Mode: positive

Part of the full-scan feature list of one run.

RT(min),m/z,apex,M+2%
17.60,726.675,3.2e1,-
17.61,103.956,6.5e1,-
17.61,102.126,5.9e1,-
17.61,157.080,5.0e1,-
17.61,105.952,3.1e1,-
17.61,747.735,2.4e1,-
17.61,598.822,1.9e1,-
17.61,871.736,1.5e1,-
17.61,728.673,3.9e1,-
17.62,802.769,5.3e1,-
17.62,629.569,4.4e1,-
17.62,705.671,3.6e1,-
17.62,666.819,3.2e1,-
17.62,787.798,2.9e1,-
17.62,613.523,2.9e1,-
17.62,341.262,1.8e1,-
17.63,1006.740,3.4e1,-
17.63,504.449,3.3e1,-
17.63,1081.798,2.7e1,-
17.63,764.522,2.7e1,-
17.64,447.900,3.4e1,-
17.64,945.824,3.4e1,-
17.64,1210.722,2.7e1,-
17.64,1013.813,2.4e1,-
17.64,294.936,2.0e1,-
17.65,1042.803,6.7e1,-
17.65,1110.765,5.8e1,-
17.65,938.747,4.5e1,-
17.65,570.593,3.5e1,-
17.65,686.438,3.4e1,-
17.65,695.716,3.2e1,-
17.65,482.464,2.9e1,-
17.65,991.808,2.4e1,-
17.65,717.708,2.0e1,-
17.66,1178.768,5.4e1,-
17.66,534.493,5.0e1,-
17.66,673.889,4.2e1,-
17.66,1382.727,3.4e1,-
17.66,1210.699,2.8e1,-
17.66,581.575,6.7e1,-
17.66,537.506,4.7e1,-
17.66,532.476,4.3e1,-
17.66,1246.741,4.1e1,-
17.66,741.865,3.9e1,-
17.66,494.452,3.5e1,-
17.66,740.685,3.2e1,-
17.66,583.862,2.4e1,-
17.66,808.778,1.9e1,-
17.66,490.428,1.8e1,-
17.66,872.774,1.6e1,-
17.67,734.764,6.4e1,-
17.67,677.652,6.4e1,-
17.67,480.440,2.7e1,-
17.67,1008.770,2.1e1,-
17.68,802.779,6.2e1,-
17.68,684.625,5.9e1,-
17.68,938.763,4.0e1,-
17.68,870.755,3.6e1,-
17.68,556.578,3.4e1,-
17.68,738.671,2.9e1,-
17.68,767.713,2.5e1,-
17.68,1278.686,2.3e1,-
17.68,543.451,2.3e1,-
17.69,643.576,6.4e1,-
17.69,716.689,4.8e1,-
17.69,705.699,3.8e1,-
17.69,521.480,3.2e1,-
17.69,484.464,2.9e1,-
17.70,682.626,5.0e1,-
17.70,496.472,3.3e1,-
17.70,401.933,3.0e1,-
17.70,741.685,2.9e1,-
17.70,495.452,2.1e1,-
17.70,543.567,1.7e1,-
17.71,700.647,6.2e1,-
17.71,469.921,4.9e1,-
17.71,597.606,4.6e1,-
17.71,555.544,4.2e1,-
17.71,466.427,2.0e1,-
17.72,586.514,5.7e1,-
17.72,742.491,2.7e1,-
17.72,680.577,2.6e1,-
17.72,1006.727,2.1e1,-
17.72,143.068,1.7e1,-
17.72,524.507,6.6e1,-
17.72,656.589,6.3e1,-
17.72,668.609,5.5e1,-
17.72,720.723,5.0e1,-
17.72,587.512,4.6e1,-
17.72,583.577,4.6e1,-
17.72,498.490,3.9e1,-
17.73,565.533,6.5e1,-
17.73,558.492,4.1e1,-
17.73,406.323,3.6e1,-
17.73,877.834,3.0e1,-
17.73,490.434,1.7e1,-
17.73,399.312,1.6e1,-
17.74,600.544,6.0e1,-
17.74,560.513,6.0e1,-
17.74,718.695,5.7e1,-
17.74,561.507,4.4e1,-
17.74,528.539,3.1e1,-
17.74,544.478,3.0e1,-
17.74,763.500,2.3e1,-
17.74,500.499,2.1e1,-
17.74,1074.727,2.1e1,-
17.75,643.570,6.6e1,-
17.75,551.524,6.2e1,-
17.75,537.511,4.8e1,-
17.75,508.477,4.6e1,-
17.75,157.083,4.4e1,-
17.75,572.511,4.2e1,-
17.75,802.786,3.6e1,-
17.75,974.797,3.5e1,-
17.75,129.986,3.3e1,-
17.75,492.444,3.1e1,-
17.75,497.471,2.7e1,-
17.75,468.453,2.3e1,-
17.76,549.496,5.8e1,-
17.76,520.475,5.3e1,-
17.76,521.472,3.9e1,-
17.76,484.478,3.6e1,-
17.76,507.448,2.8e1,-
17.76,497.480,2.3e1,-
17.76,487.363,1.8e1,-
17.77,675.636,6.7e1,-
17.77,567.558,6.7e1,-
17.77,694.698,6.5e1,-
17.77,699.626,6.0e1,-
17.77,549.505,5.4e1,-
17.77,641.561,4.9e1,-
17.77,683.613,4.6e1,-
17.77,523.490,4.2e1,-
17.77,659.601,6.7e1,-
17.77,535.492,5.5e1,-
17.77,706.712,5.4e1,-
17.77,587.521,4.5e1,-
17.77,338.338,2.4e1,-
17.77,505.445,2.4e1,-
17.78,534.491,6.2e1,-
17.78,575.517,6.1e1,-
17.78,687.633,5.5e1,-
17.79,522.488,6.2e1,-
17.79,682.615,5.9e1,-
17.79,731.698,4.3e1,-
17.79,518.454,4.1e1,-
17.80,653.646,4.4e1,-
17.80,626.645,3.3e1,-
17.82,117.959,5.7e1,-
17.82,361.799,4.0e1,-
17.82,109.965,3.8e1,-
17.83,114.969,5.0e1,-
17.83,158.000,4.5e1,-
17.83,139.924,3.2e1,-
17.83,602.655,2.4e1,-
17.84,169.977,6.6e1,-
17.84,358.810,6.6e1,-
17.84,167.985,1.7e1,-
17.85,391.783,3.6e1,-
17.85,214.883,1.8e1,-
17.86,520.733,2.9e1,-
17.86,354.818,2.5e1,-
17.86,493.725,1.9e1,-
17.87,425.768,4.4e1,-
17.87,253.905,3.7e1,-
17.87,459.719,1.9e1,-
17.87,215.879,1.7e1,-
17.88,254.909,5.8e1,-
17.88,174.952,5.4e1,-
17.88,133.927,4.7e1,-
17.88,294.856,4.3e1,-
17.89,160.953,4.1e1,-
17.90,320.871,6.6e1,-
17.90,247.876,1.8e1,-
17.90,122.963,1.2e1,-
17.91,129.951,3.2e1,-
17.91,139.988,2.2e1,-
17.92,145.934,4.7e1,-
17.92,110.518,3.3e1,-
17.92,109.020,2.3e1,-
17.93,149.950,6.2e1,-
17.93,246.862,5.6e1,-
17.93,287.880,3.9e1,-
17.93,291.846,1.7e1,-
17.93,127.454,1.7e1,-
17.94,114.964,6.7e1,-
17.94,156.968,4.5e1,-
17.94,143.957,4.0e1,-
17.94,412.744,2.7e1,-
17.94,148.963,1.4e1,-
17.94,103.955,1.6e1,-
17.94,148.468,1.1e1,-
17.94,477.742,1.0e1,-
17.94,155.960,8.6e0,-
17.95,455.764,3.2e1,-
17.95,467.759,1.6e1,-
17.96,210.920,5.7e1,-
17.96,199.983,3.0e1,-
17.96,146.973,2.8e1,-
17.96,503.741,2.7e1,-
